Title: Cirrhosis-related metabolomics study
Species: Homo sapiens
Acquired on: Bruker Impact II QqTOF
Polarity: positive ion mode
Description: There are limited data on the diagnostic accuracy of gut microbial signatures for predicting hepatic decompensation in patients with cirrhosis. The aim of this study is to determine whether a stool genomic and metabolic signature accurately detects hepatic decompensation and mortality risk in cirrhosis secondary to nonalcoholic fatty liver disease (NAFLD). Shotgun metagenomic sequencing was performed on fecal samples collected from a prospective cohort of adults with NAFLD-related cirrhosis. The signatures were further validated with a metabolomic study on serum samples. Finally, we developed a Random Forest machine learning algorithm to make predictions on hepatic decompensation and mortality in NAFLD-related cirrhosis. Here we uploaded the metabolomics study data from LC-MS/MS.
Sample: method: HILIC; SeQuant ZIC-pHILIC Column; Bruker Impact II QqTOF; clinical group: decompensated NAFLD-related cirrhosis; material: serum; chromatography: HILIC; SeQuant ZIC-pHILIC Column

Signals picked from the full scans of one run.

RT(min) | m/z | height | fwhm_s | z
0.18 | 152.081 | 5.5e2 | 10 | -
0.18 | 340.034 | 7.8e2 | 40 | -
0.18 | 344.225 | 5.0e2 | 13 | -
0.18 | 696.924 | 5.0e2 | 8 | -
0.23 | 339.348 | 6.3e2 | 8 | -
0.24 | 364.045 | 5.9e2 | 22 | -
0.24 | 89.070 | 5.0e2 | 5 | -
0.24 | 137.070 | 4.2e2 | 9 | -
0.27 | 251.184 | 5.7e2 | 10 | -
0.34 | 141.113 | 7.7e2 | 59 | -
0.34 | 561.313 | 4.6e2 | 13 | -
0.36 | 211.168 | 5.0e2 | 5 | -
0.36 | 239.147 | 5.6e2 | 13 | -
0.37 | 171.137 | 6.5e2 | 14 | -
0.37 | 312.202 | 5.5e2 | 10 | -
0.37 | 723.939 | 4.3e2 | 9 | -
0.38 | 682.487 | 5.1e2 | 21 | -
0.38 | 113.035 | 3.2e2 | 9 | -
0.39 | 166.096 | 6.3e2 | 24 | -
0.45 | 119.087 | 7.0e2 | 21 | -
0.45 | 126.055 | 6.5e2 | 23 | -
0.46 | 359.315 | 1.5e3 | 53 | -
0.46 | 89.060 | 6.5e2 | 21 | -
0.49 | 152.080 | 6.5e2 | 13 | -
0.49 | 419.316 | 6.0e2 | 8 | -
0.49 | 251.185 | 5.3e2 | 12 | -
0.49 | 311.202 | 1.1e3 | 13 | -
0.49 | 403.093 | 5.7e2 | 7 | -
0.51 | 211.168 | 5.6e2 | 9 | -
0.51 | 283.262 | 5.6e2 | 15 | -
0.51 | 123.057 | 4.5e2 | 8 | -
0.54 | 210.085 | 8.7e2 | 47 | -
0.54 | 185.152 | 6.1e2 | 17 | -
0.54 | 109.076 | 5.3e2 | 8 | -
0.59 | 561.312 | 5.4e2 | 8 | -
0.59 | 723.938 | 4.5e2 | 6 | -
0.59 | 229.198 | 5.7e2 | 38 | -
0.62 | 163.132 | 7.1e2 | 45 | -
0.62 | 344.226 | 6.1e2 | 23 | -
0.62 | 128.081 | 5.7e2 | 7 | -
0.63 | 352.173 | 4.0e2 | 9 | -
0.65 | 368.066 | 6.4e2 | 21 | -
0.65 | 117.091 | 5.3e2 | 16 | -
0.65 | 314.143 | 6.1e2 | 6 | -
0.65 | 364.046 | 5.0e2 | 19 | -
0.65 | 305.184 | 4.9e2 | 12 | -
0.69 | 146.080 | 4.8e2 | 7 | -
0.70 | 348.309 | 8.5e2 | 8 | -
0.70 | 155.105 | 5.4e2 | 24 | -
0.70 | 193.143 | 4.9e2 | 8 | -
0.70 | 133.104 | 4.6e2 | 6 | -
0.72 | 296.115 | 6.9e2 | 48 | -
0.72 | 126.054 | 6.6e2 | 9 | -
0.73 | 113.059 | 7.1e2 | 43 | -
0.73 | 168.071 | 5.8e2 | 16 | -
0.73 | 419.317 | 5.6e2 | 7 | -
0.74 | 192.167 | 4.9e2 | 9 | -
0.74 | 723.941 | 4.4e2 | 7 | -
0.77 | 329.207 | 6.5e2 | 14 | -
0.77 | 199.131 | 5.0e2 | 7 | -
0.77 | 339.341 | 4.8e2 | 7 | -
0.78 | 403.092 | 6.4e2 | 24 | -
0.78 | 119.086 | 6.2e2 | 14 | -
0.78 | 251.988 | 5.0e2 | 16 | -
0.81 | 136.061 | 5.8e2 | 23 | -
0.81 | 89.059 | 5.6e2 | 7 | -
0.81 | 391.284 | 4.9e2 | 16 | -
0.81 | 561.310 | 4.4e2 | 18 | -
0.85 | 269.247 | 5.8e2 | 10 | -
0.85 | 239.149 | 5.8e2 | 14 | -
0.85 | 388.253 | 4.9e2 | 8 | -
0.87 | 128.081 | 7.3e2 | 22 | -
0.87 | 240.053 | 7.3e2 | 25 | -
0.87 | 171.100 | 5.5e2 | 32 | -
0.89 | 241.002 | 8.3e2 | 42 | -
0.89 | 128.070 | 6.5e2 | 39 | -
0.89 | 101.059 | 4.2e2 | 7 | -
0.90 | 146.080 | 6.5e2 | 9 | -
0.90 | 332.287 | 3.9e2 | 4 | -
0.92 | 73.065 | 7.9e2 | 30 | -
0.92 | 628.375 | 7.9e2 | 42 | -
0.92 | 329.212 | 7.6e2 | 12 | -
0.92 | 97.064 | 4.3e2 | 7 | -
0.93 | 251.985 | 6.1e2 | 8 | -
0.95 | 345.206 | 5.7e2 | 18 | -
0.95 | 126.055 | 5.2e2 | 10 | -
0.95 | 110.060 | 4.0e2 | 11 | -
0.96 | 296.117 | 7.5e2 | 6 | -
0.96 | 89.060 | 6.3e2 | 8 | -
0.96 | 153.065 | 5.6e2 | 10 | -
0.99 | 378.089 | 4.9e2 | 28 | -
1.01 | 89.070 | 6.2e2 | 17 | -
1.01 | 172.132 | 3.6e2 | 7 | -
1.02 | 109.076 | 6.0e2 | 16 | -
1.04 | 127.074 | 5.2e2 | 8 | -
1.08 | 210.084 | 8.5e2 | 11 | -
1.08 | 117.091 | 6.8e2 | 19 | -
1.08 | 296.115 | 6.2e2 | 10 | -
1.08 | 426.211 | 4.4e2 | 9 | -
1.12 | 347.195 | 8.9e2 | 38 | -
